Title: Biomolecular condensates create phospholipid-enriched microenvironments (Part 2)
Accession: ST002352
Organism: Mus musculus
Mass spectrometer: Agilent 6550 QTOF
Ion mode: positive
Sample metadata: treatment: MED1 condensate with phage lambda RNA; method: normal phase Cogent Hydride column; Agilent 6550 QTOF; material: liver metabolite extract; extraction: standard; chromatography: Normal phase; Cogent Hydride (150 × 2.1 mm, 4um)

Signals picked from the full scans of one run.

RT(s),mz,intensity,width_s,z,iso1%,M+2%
54,285.2,1.2e4,42,-,-,-
54,364.3,9.4e3,5,-,-,-
55,316.2,3.4e4,7,-,-,-
55,247.1,3.0e4,30,-,-,-
55,385.3,2.7e4,31,-,-,-
55,632.2,2.3e4,10,-,-,-
55,265.2,1.9e4,6,-,-,-
55,279.2,1.9e4,18,-,-,-
55,380.3,1.8e4,13,-,-,-
55,426.4,1.6e4,13,-,-,-
55,695.4,1.4e4,9,-,-,-
55,454.4,1.3e4,5,-,-,-
55,350.3,1.1e4,40,-,-,-
55,114.1,9.8e3,11,-,-,-
55,177.1,9.5e3,31,-,-,-
55,359.3,9.4e3,24,-,-,-
55,484.4,9.1e3,24,-,-,-
55,451.4,7.8e3,12,-,-,-
56,367.3,3.1e4,36,-,-,-
56,281.2,2.3e4,38,-,-,-
56,428.4,2.0e4,19,-,-,-
56,425.4,1.9e4,42,-,-,-
56,395.3,1.8e4,28,-,-,-
56,357.3,1.8e4,42,-,-,-
56,413.4,1.7e4,13,-,-,-
56,326.3,1.6e4,41,-,-,-
56,119.1,1.6e4,42,-,-,-
56,256.2,1.5e4,25,-,-,-
56,362.3,1.5e4,29,-,-,-
56,453.4,1.5e4,42,-,-,-
56,267.2,1.5e4,43,-,-,-
56,423.4,1.4e4,42,-,-,-
56,253.1,1.4e4,42,-,-,-
56,460.3,1.4e4,21,-,-,-
56,456.4,1.3e4,44,-,-,-
56,481.5,1.3e4,6,-,-,-
56,331.3,1.2e4,21,-,-,-
56,348.2,1.2e4,7,-,-,-
56,437.4,1.1e4,50,-,-,-
56,340.3,1.1e4,41,-,-,-
56,149.1,9.8e3,25,-,-,-
56,281.1,9.3e3,34,-,-,-
56,240.2,9.1e3,37,-,-,-
56,382.4,9.0e3,13,-,-,-
57,286.2,3.5e4,10,-,-,-
57,424.4,3.0e4,9,-,-,-
57,281.2,2.2e4,29,-,-,-
57,179.1,2.1e4,41,-,-,-
57,343.2,1.9e4,31,-,-,-
57,354.2,1.8e4,43,-,-,-
57,427.4,1.8e4,17,-,-,-
57,433.2,1.7e4,40,-,-,-
57,323.3,1.5e4,36,-,-,-
57,349.2,1.4e4,10,-,-,-
57,331.2,1.3e4,16,-,-,-
57,221.1,1.2e4,30,-,-,-
57,386.3,1.2e4,30,-,-,-
57,373.3,1.1e4,8,-,-,-
57,429.2,1.1e4,7,-,-,-
57,306.2,1.0e4,36,-,-,-
57,331.2,9.9e3,10,-,-,-
57,523.5,9.8e3,21,-,-,-
57,345.2,9.1e3,32,-,-,-
57,479.5,9.1e3,18,-,-,-
57,157.1,8.9e3,30,-,-,-
58,468.4,3.3e4,7,1,29,-
58,109.1,2.6e4,36,-,-,-
58,153.1,2.2e4,42,-,-,-
58,425.4,2.0e4,41,-,-,-
58,270.2,1.8e4,37,-,-,-
58,540.4,1.7e4,30,-,-,-
58,295.3,1.6e4,22,-,-,-
58,209.1,1.4e4,42,-,-,-
58,469.4,1.4e4,22,-,-,-
58,171.1,1.4e4,43,-,-,-
58,115.1,1.4e4,37,-,-,-
58,468.4,1.2e4,43,-,-,-
58,365.3,1.2e4,30,-,-,-
58,179.1,1.1e4,40,-,-,-
58,451.4,1.0e4,21,-,-,-
58,379.3,8.0e3,8,-,-,-
58,537.5,7.6e3,6,-,-,-
59,223.2,3.5e4,39,-,-,-
59,512.4,3.2e4,6,-,-,-
59,903.4,2.7e4,10,1,59,-
59,377.2,2.7e4,6,-,-,-
59,582.3,2.6e4,5,-,-,-
59,295.2,2.3e4,38,-,-,-
59,399.3,2.3e4,10,-,-,-
59,526.4,2.1e4,49,-,-,-
59,413.4,2.1e4,13,-,-,-
59,311.2,1.9e4,41,-,-,-
59,139.1,1.9e4,32,-,-,-
59,302.2,1.7e4,29,-,-,-
59,239.1,1.7e4,42,-,-,-
59,570.5,1.6e4,49,-,-,-
59,290.2,1.5e4,40,-,-,-
59,123.1,1.4e4,42,-,-,-
59,347.2,1.3e4,30,-,-,-
59,351.3,1.2e4,42,-,-,-
59,277.2,1.2e4,41,-,-,-
59,135.1,1.2e4,16,-,-,-
59,454.4,1.2e4,11,-,-,-
59,326.2,1.1e4,42,-,-,-
59,368.3,1.0e4,28,-,-,-
59,389.3,9.5e3,27,-,-,-
59,352.2,8.9e3,22,-,-,-
59,254.2,8.9e3,31,-,-,-
59,212.1,8.6e3,15,-,-,-
60,267.2,2.9e4,42,-,-,-
60,385.3,2.7e4,15,-,-,-
60,137.1,2.3e4,17,-,-,-
60,556.4,2.3e4,6,-,-,-
60,265.2,2.1e4,6,-,-,-
60,518.3,2.1e4,5,-,-,-
60,361.2,2.0e4,8,-,-,-
60,379.3,1.6e4,30,-,-,-
60,600.5,1.5e4,8,-,-,-
60,431.3,1.5e4,5,-,-,-
60,584.5,1.3e4,7,-,-,-
60,359.3,1.2e4,17,-,-,-
60,235.2,1.2e4,8,-,-,-
60,375.3,1.1e4,27,-,-,-
60,292.2,1.1e4,21,-,-,-
60,163.1,1.1e4,41,-,-,-
60,486.4,7.9e3,13,-,-,-
61,302.2,3.2e4,28,-,-,-
61,416.2,2.9e4,41,-,-,-
61,381.3,2.7e4,43,1,36,-
61,97.1,2.6e4,41,-,-,-
61,251.2,2.5e4,18,-,-,-
61,242.2,1.7e4,42,-,-,-
61,139.1,1.5e4,33,-,-,-
61,166.1,1.4e4,45,-,-,-
61,614.5,1.0e4,49,-,-,-
61,321.3,9.4e3,41,-,-,-
61,249.2,9.2e3,24,-,-,-
61,254.1,8.3e3,33,-,-,-
62,265.1,1.9e4,40,-,-,-
62,274.2,1.6e4,42,-,-,-
62,237.1,1.4e4,43,-,-,-
63,376.3,1.3e4,11,-,-,-
63,925.2,7.6e3,4,-,-,-
64,638.1,3.3e4,13,1,28,-
64,202.1,3.0e4,22,-,-,-
64,901.2,2.2e4,13,-,-,-
64,265.2,1.8e4,8,-,-,-
64,155.1,1.7e4,35,-,-,-
64,348.2,1.4e4,13,-,-,-
64,142.1,1.3e4,42,-,-,-
64,151.1,1.3e4,41,-,-,-
64,186.1,1.3e4,23,-,-,-
64,650.1,1.2e4,16,-,-,-
64,386.4,1.1e4,7,-,-,-
64,954.1,1.1e4,5,-,-,-
64,186.1,8.8e3,13,-,-,-
65,225.2,3.1e4,32,-,-,-
65,351.2,2.5e4,42,-,-,-
65,334.2,1.4e4,27,-,-,-
65,515.3,1.3e4,5,-,-,-
65,275.1,1.2e4,33,-,-,-
65,201.2,1.2e4,23,-,-,-
65,187.1,1.1e4,13,-,-,-
65,404.3,1.0e4,38,-,-,-
65,157.1,9.6e3,14,-,-,-
66,400.3,2.7e4,43,-,-,-
66,256.2,2.0e4,15,-,-,-
66,279.2,1.7e4,7,-,-,-
66,372.2,1.7e4,43,-,-,-
66,185.2,1.5e4,12,-,-,-
66,275.2,1.4e4,11,-,-,-
66,228.2,1.3e4,40,-,-,-
66,135.1,1.1e4,13,-,-,-
66,662.1,1.0e4,13,-,-,-
66,403.3,9.0e3,26,-,-,-
66,289.2,8.1e3,12,-,-,-
67,287.2,3.4e4,41,-,-,-
67,301.2,3.0e4,41,-,-,-
67,216.2,2.9e4,41,-,-,-
67,384.3,2.5e4,42,-,-,-
67,329.2,2.2e4,43,-,-,-
67,411.3,1.9e4,42,-,-,-
67,189.1,1.7e4,13,-,-,-
67,165.1,1.6e4,41,-,-,-
67,258.2,1.3e4,42,-,-,-
67,496.4,1.3e4,34,-,-,-
67,372.3,1.2e4,43,-,-,-
67,290.2,1.2e4,39,-,-,-
67,812.3,1.1e4,4,-,-,-
67,197.2,8.4e3,6,-,-,-
68,386.3,3.5e4,19,-,-,-
68,230.2,3.1e4,40,-,-,-
68,183.1,3.0e4,41,-,-,-
68,253.2,2.9e4,41,-,-,-
68,531.3,2.9e4,9,-,-,-
68,237.2,2.8e4,41,-,-,-
68,211.2,2.7e4,41,-,-,-
68,414.4,2.5e4,20,-,-,-
68,185.1,2.5e4,41,-,-,-
68,227.1,2.5e4,41,-,-,-
